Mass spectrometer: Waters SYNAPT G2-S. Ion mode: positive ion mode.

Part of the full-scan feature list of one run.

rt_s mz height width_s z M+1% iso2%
328 481.152 3.7e2 6 - - -
329 248.149 1.8e3 6 - - -
329 467.162 1.4e3 4 - - -
329 251.137 9.8e2 9 - - -
329 239.138 9.3e2 5 - - -
329 174.013 8.6e2 7 - - -
329 370.048 7.8e2 6 - - -
329 150.055 7.8e2 5 - - -
329 144.927 7.3e2 6 - - -
329 248.099 7.1e2 7 - - -
329 136.940 5.5e2 7 - - -
329 326.084 5.3e2 4 - - -
329 134.097 5.3e2 5 - - -
329 361.049 4.8e2 4 - - -
329 258.024 4.4e2 5 - - -
329 181.008 4.4e2 11 - - -
329 317.108 4.0e2 8 - - -
329 206.042 3.9e2 7 - - -
329 299.011 3.8e2 5 - - -
330 144.047 9.6e2 10 - - -
330 180.990 6.6e2 9 - - -
330 158.018 6.0e2 8 - - -
330 333.018 5.9e2 12 - - -
330 220.069 5.9e2 9 - - -
330 433.143 4.8e2 13 - - -
331 219.035 1.9e3 10 1 9 -
331 192.024 1.5e3 6 - - -
331 141.066 1.4e3 5 - - -
331 162.014 6.7e2 6 - - -
332 235.009 7.8e2 9 - - -
332 263.136 7.0e2 10 - - -
332 309.141 6.4e2 5 - - -
332 331.124 5.4e2 6 - - -
332 267.109 4.3e2 7 - - -
333 226.116 1.3e3 9 - - -
333 240.268 1.0e3 37 - - -
333 779.148 9.0e2 13 1 57 -
333 242.089 7.5e2 6 - - -
333 209.117 6.7e2 11 - - -
333 233.064 6.3e2 8 - - -
333 348.993 5.6e2 9 - - -
333 182.058 4.5e2 7 - - -
333 270.154 4.2e2 4 - - -
333 258.131 4.1e2 17 - - -
334 325.139 1.5e3 4 1 25 -
334 174.087 1.0e3 14 - - -
334 347.123 5.6e2 9 - - -
335 382.050 1.4e3 10 - - -
335 311.037 7.7e2 13 - - -
335 113.023 6.9e2 14 - - -
335 197.053 4.9e2 6 - - -
335 459.474 4.9e2 38 - - -
335 705.127 4.4e2 6 1 64 85
336 398.024 1.0e3 10 1 26 -
336 781.148 5.8e2 10 1 57 -
336 413.123 4.0e2 14 - - -
337 184.037 1.7e3 12 1 13 -
337 176.128 1.2e3 6 - - -
337 124.024 1.0e3 43 - - -
337 255.065 8.5e2 7 - - -
337 431.096 8.0e2 4 - - -
337 158.129 6.5e2 10 - - -
337 245.148 6.3e2 12 - - -
337 266.176 6.3e2 8 - - -
337 114.054 5.8e2 14 - - -
337 337.088 5.2e2 11 - - -
337 191.106 5.1e2 9 - - -
337 303.191 4.8e2 6 - - -
337 252.143 4.1e2 9 - - -
338 411.161 1.7e3 12 1 21 -
338 166.086 1.5e3 7 - - -
338 427.135 1.0e3 7 1 33 -
338 255.145 7.0e2 5 - - -
338 364.100 6.6e2 5 - - -
338 227.128 6.2e2 9 - - -
338 307.137 5.1e2 12 - - -
338 159.029 4.2e2 11 - - -
339 240.095 1.8e3 9 1 15 -
339 376.042 1.3e3 11 - - -
339 293.063 1.2e3 7 - - -
339 236.148 9.3e2 5 - - -
339 256.069 6.1e2 10 - - -
339 155.044 5.5e2 4 - - -
339 283.140 4.9e2 12 - - -
339 160.096 4.4e2 6 - - -
339 177.025 4.3e2 6 - - -
339 185.092 3.9e2 10 - - -
339 186.106 3.9e2 8 - - -
341 149.021 1.8e3 6 - - -
341 157.061 1.5e3 7 - - -
341 255.133 1.2e3 9 1 24 -
341 200.010 5.6e2 11 - - -
341 378.981 5.0e2 9 - - -
342 341.026 1.9e3 6 - - -
342 111.055 9.1e2 8 - - -
342 132.044 6.6e2 7 - - -
342 164.994 4.3e2 6 - - -
343 141.066 1.2e3 9 - - -
343 216.032 1.0e3 7 - - -
343 262.037 9.1e2 6 - - -
343 186.087 9.0e2 7 - - -
343 201.073 6.7e2 6 - - -
343 166.066 6.0e2 13 - - -
343 250.144 5.3e2 6 - - -
343 227.141 4.1e2 9 - - -
344 832.236 6.6e2 15 - - -
345 132.102 1.2e3 10 - - -
345 146.118 9.9e2 8 - - -
345 355.262 9.1e2 5 1 31 -
345 290.122 7.1e2 31 - - -
345 343.064 5.8e2 19 - - -
345 684.210 5.8e2 5 - - -
345 373.273 5.6e2 4 - - -
345 323.110 4.7e2 10 - - -
346 309.095 1.3e3 10 1 24 -
346 166.097 7.5e2 11 - - -
346 294.181 4.7e2 13 - - -
346 280.165 4.6e2 12 - - -
347 261.123 1.4e3 15 - - -
347 221.128 1.1e3 12 1 14 -
347 705.380 1.1e3 6 1 49 -
347 334.337 9.3e2 40 - - -
347 254.111 9.2e2 5 - - -
347 229.130 7.6e2 10 - - -
347 146.081 7.1e2 16 - - -
347 100.075 5.5e2 10 - - -
347 227.102 4.0e2 29 - - -
347 550.627 3.9e2 33 - - -
347 242.101 3.8e2 14 - - -
348 685.201 8.5e2 24 - - -
348 253.129 6.1e2 10 - - -
348 269.109 5.5e2 8 - - -
348 186.108 5.4e2 8 - - -
348 208.170 4.1e2 11 - - -
349 269.112 5.9e2 9 - - -
349 161.107 3.9e2 11 - - -
349 157.097 3.9e2 4 - - -
350 304.165 1.8e3 6 1 31 -
350 233.051 8.6e2 7 - - -
350 249.025 7.8e2 5 - - -
350 227.139 5.5e2 12 - - -
350 194.043 5.2e2 6 - - -
350 227.044 5.1e2 6 - - -
350 187.107 4.8e2 10 - - -
350 186.106 4.6e2 6 - - -
351 230.158 1.3e3 36 1 19 -
351 279.170 9.7e2 8 - - -
351 264.998 5.6e2 4 - - -
351 262.127 5.0e2 22 - - -
352 220.068 6.2e2 5 - - -
352 284.331 6.0e2 47 - - -
352 362.368 5.7e2 53 - - -
353 152.082 1.6e3 5 - - -
353 156.077 1.5e3 5 - - -
353 180.077 8.9e2 4 - - -
353 195.113 6.1e2 16 - - -
353 134.096 5.0e2 10 - - -
353 143.117 4.2e2 8 - - -
354 203.019 5.3e2 7 - - -
354 833.247 4.5e2 5 - - -
355 187.045 1.0e3 7 - - -
355 181.037 9.7e2 20 - - -
355 240.054 9.1e2 7 - - -
355 225.072 5.2e2 6 - - -
355 306.048 4.3e2 9 - - -
357 143.030 5.1e2 18 - - -
357 686.192 4.2e2 10 - - -
358 153.041 9.8e2 6 - - -
358 832.239 7.8e2 17 - - -
358 224.092 7.8e2 12 - - -
358 125.071 6.8e2 7 - - -
358 239.139 6.7e2 14 - - -
358 136.014 4.8e2 5 - - -
358 761.215 4.5e2 17 - - -
359 283.140 1.3e3 26 1 21 -
359 282.181 7.5e2 7 - - -
359 252.158 6.8e2 6 - - -
359 413.123 6.8e2 4 - - -
359 200.103 6.5e2 7 - - -
359 269.123 6.0e2 11 - - -
359 196.097 5.7e2 16 - - -
359 185.092 4.9e2 11 - - -
359 104.070 4.3e2 13 - - -
360 325.088 1.6e3 11 1 29 -
360 238.074 8.3e2 4 - - -
360 127.050 7.4e2 5 - - -
360 280.166 6.7e2 18 - - -
360 303.111 6.3e2 9 - - -
360 334.175 5.9e2 21 - - -
360 292.167 4.2e2 6 - - -
360 158.117 4.1e2 40 - - -
360 173.094 4.0e2 9 - - -
361 184.037 1.8e3 6 1 10 -
361 190.118 1.8e3 17 - - -
361 833.236 8.6e2 7 - - -
361 200.010 8.4e2 10 - - -
361 398.023 7.7e2 6 - - -
361 382.049 6.4e2 6 - - -
361 144.045 5.6e2 5 - - -
361 245.148 4.9e2 12 - - -
